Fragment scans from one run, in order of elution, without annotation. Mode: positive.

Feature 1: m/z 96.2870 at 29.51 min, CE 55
50.712: 84%, 59.544: 98%, 79.983: 100%

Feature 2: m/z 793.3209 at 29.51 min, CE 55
59.077: 76%, 64.877: 83%, 68.815: 78%, 83.360: 71%, 88.712: 80%, 96.579: 79%, 117.440: 72%, 143.525: 76%, 198.097: 74%, 226.982: 100%, 278.602: 90%

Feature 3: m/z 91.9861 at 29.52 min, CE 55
53.258: 100%, 54.696: 90%

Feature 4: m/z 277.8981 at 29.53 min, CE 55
68.913: 90%, 81.005: 91%, 128.948: 95%, 210.168: 100%

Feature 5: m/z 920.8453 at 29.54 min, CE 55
80.897: 76%, 88.901: 72%, 110.099: 79%, 129.982: 81%, 166.911: 100%, 455.911: 97%

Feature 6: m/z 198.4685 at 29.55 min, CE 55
50.281: 76%, 50.500: 77%, 51.272: 81%, 58.535: 86%, 87.713: 100%, 137.854: 94%

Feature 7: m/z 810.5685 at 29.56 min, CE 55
63.033: 92%, 71.901: 79%, 179.813: 95%, 232.172: 100%, 266.877: 85%, 267.989: 85%, 315.331: 91%

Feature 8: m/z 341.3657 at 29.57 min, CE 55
51.816: 79%, 59.857: 67%, 61.266: 76%, 64.504: 70%, 107.294: 92%, 111.383: 85%, 111.621: 100%, 112.078: 85%, 114.217: 98%, 131.359: 83%, 184.284: 92%, 219.607: 89%, 260.598: 85%, 268.586: 84%

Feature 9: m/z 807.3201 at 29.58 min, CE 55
62.899: 69%, 79.997: 80%, 114.973: 76%, 169.857: 83%, 792.556: 100%

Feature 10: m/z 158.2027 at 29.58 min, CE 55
54.312: 97%, 66.434: 76%, 72.542: 75%, 79.320: 91%, 113.225: 75%, 130.585: 100%, 134.077: 77%

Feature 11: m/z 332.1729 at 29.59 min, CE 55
64.318: 76%, 66.462: 83%, 95.003: 100%, 97.516: 83%, 151.085: 90%, 172.715: 87%

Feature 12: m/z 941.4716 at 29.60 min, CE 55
87.871: 90%, 90.288: 79%, 112.160: 87%, 139.323: 93%, 247.371: 100%

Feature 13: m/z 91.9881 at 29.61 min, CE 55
51.128: 90%, 59.431: 100%, 87.158: 85%

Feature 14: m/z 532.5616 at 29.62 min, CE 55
50.967: 80%, 62.149: 77%, 67.578: 68%, 210.762: 100%

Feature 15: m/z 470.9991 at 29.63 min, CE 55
66.357: 84%, 77.961: 83%, 118.796: 83%, 147.507: 93%, 163.533: 86%, 345.979: 100%

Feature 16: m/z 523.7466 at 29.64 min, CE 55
119.258: 73%, 136.444: 74%, 346.092: 100%, 452.793: 87%

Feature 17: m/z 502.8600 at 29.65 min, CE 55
52.720: 69%, 61.413: 90%, 67.889: 67%, 106.263: 88%, 106.347: 79%, 118.183: 90%, 238.801: 91%, 481.925: 100%

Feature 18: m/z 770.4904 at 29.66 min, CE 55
60.973: 79%, 66.642: 72%, 77.799: 79%, 87.677: 90%, 135.243: 78%, 160.745: 100%, 173.627: 82%, 447.660: 91%

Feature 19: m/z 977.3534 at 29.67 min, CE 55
78.520: 67%, 83.459: 74%, 129.271: 69%, 159.364: 96%, 173.223: 89%, 263.555: 66%, 270.695: 81%, 697.440: 100%

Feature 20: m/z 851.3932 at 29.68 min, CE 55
101.040: 78%, 144.092: 80%, 267.226: 100%, 284.298: 74%, 342.715: 81%, 480.389: 86%

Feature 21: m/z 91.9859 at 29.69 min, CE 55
53.053: 88%, 53.238: 88%, 53.722: 83%, 60.467: 99%, 87.422: 100%

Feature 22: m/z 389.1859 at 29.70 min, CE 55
55.297: 67%, 56.642: 60%, 57.019: 57%, 58.126: 66%, 73.299: 69%, 121.991: 78%, 129.456: 84%, 208.717: 100%, 208.981: 75%

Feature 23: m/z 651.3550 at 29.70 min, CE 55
59.766: 74%, 62.214: 71%, 64.167: 79%, 142.179: 79%, 256.578: 81%, 330.846: 84%, 335.589: 100%, 633.539: 89%

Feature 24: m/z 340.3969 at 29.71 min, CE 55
50.536: 60%, 71.288: 69%, 95.193: 75%, 99.289: 79%, 117.034: 71%, 144.215: 83%, 157.641: 100%, 259.969: 78%, 273.800: 72%, 286.521: 71%

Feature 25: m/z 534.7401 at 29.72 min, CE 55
50.122: 81%, 52.951: 97%, 53.904: 78%, 54.146: 75%, 68.729: 86%, 68.784: 100%, 116.157: 93%, 127.471: 93%

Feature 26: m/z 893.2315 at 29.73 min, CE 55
62.254: 64%, 96.437: 91%, 185.393: 82%, 228.084: 75%, 667.191: 100%, 758.041: 78%

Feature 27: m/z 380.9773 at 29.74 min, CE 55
62.078: 100%, 66.984: 77%, 97.912: 91%, 116.068: 81%, 214.999: 89%, 328.233: 88%

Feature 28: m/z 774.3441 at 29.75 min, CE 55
73.040: 71%, 200.822: 85%, 239.110: 85%, 486.292: 100%

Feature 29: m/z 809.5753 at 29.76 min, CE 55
94.933: 70%, 167.845: 73%, 199.854: 67%, 289.712: 100%, 320.782: 69%, 392.941: 75%, 462.334: 70%, 596.182: 74%, 670.094: 80%, 714.751: 87%

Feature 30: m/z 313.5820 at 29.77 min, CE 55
50.994: 79%, 88.757: 100%, 89.151: 93%, 306.488: 100%

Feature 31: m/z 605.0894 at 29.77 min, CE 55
51.229: 59%, 54.337: 68%, 57.087: 72%, 59.848: 64%, 60.349: 70%, 65.489: 71%, 71.219: 69%, 82.729: 70%, 91.527: 82%, 213.545: 90%, 251.584: 100%, 424.515: 79%, 489.027: 90%

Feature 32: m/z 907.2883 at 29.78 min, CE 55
181.851: 89%, 405.662: 75%, 749.851: 91%, 862.060: 100%, 863.231: 97%

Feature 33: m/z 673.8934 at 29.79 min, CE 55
73.030: 83%, 155.120: 92%, 210.027: 86%, 211.026: 95%, 357.093: 86%, 431.207: 100%, 433.131: 96%

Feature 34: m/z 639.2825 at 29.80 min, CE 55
57.525: 71%, 74.487: 72%, 206.725: 100%

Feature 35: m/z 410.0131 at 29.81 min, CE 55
58.966: 89%, 62.049: 87%, 96.027: 85%, 248.131: 100%, 283.784: 99%, 310.087: 90%

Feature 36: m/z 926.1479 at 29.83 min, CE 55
69.910: 72%, 77.995: 79%, 575.806: 100%, 618.535: 81%

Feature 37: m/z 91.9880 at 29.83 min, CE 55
50.938: 77%, 52.442: 90%, 53.885: 100%, 62.114: 92%, 63.431: 100%, 69.514: 100%

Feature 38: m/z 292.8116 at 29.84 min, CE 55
56.694: 80%, 57.778: 85%, 78.866: 91%, 116.905: 90%, 132.591: 100%

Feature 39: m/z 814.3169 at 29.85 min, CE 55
76.061: 94%, 100.933: 96%, 118.872: 81%, 143.871: 100%, 179.074: 98%, 277.117: 90%, 280.006: 87%

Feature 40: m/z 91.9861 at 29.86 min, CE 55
54.271: 74%, 73.536: 100%, 83.947: 83%

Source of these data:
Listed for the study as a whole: Human (Intestinal bacteria), Mouse (Intestinal bacteria), Bacteroides (B.fragilis and B.thetaiotaomicron)
Instrument: Thermo Q-Exactive HF
Study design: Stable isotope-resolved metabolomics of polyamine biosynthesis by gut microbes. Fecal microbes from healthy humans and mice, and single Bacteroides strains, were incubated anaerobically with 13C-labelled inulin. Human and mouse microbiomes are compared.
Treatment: 13C-labelled inulin tracer
Method: Fmoc-derivatization-LC-HRMS
Time: 24 h
Material: culture medium supernatant
Data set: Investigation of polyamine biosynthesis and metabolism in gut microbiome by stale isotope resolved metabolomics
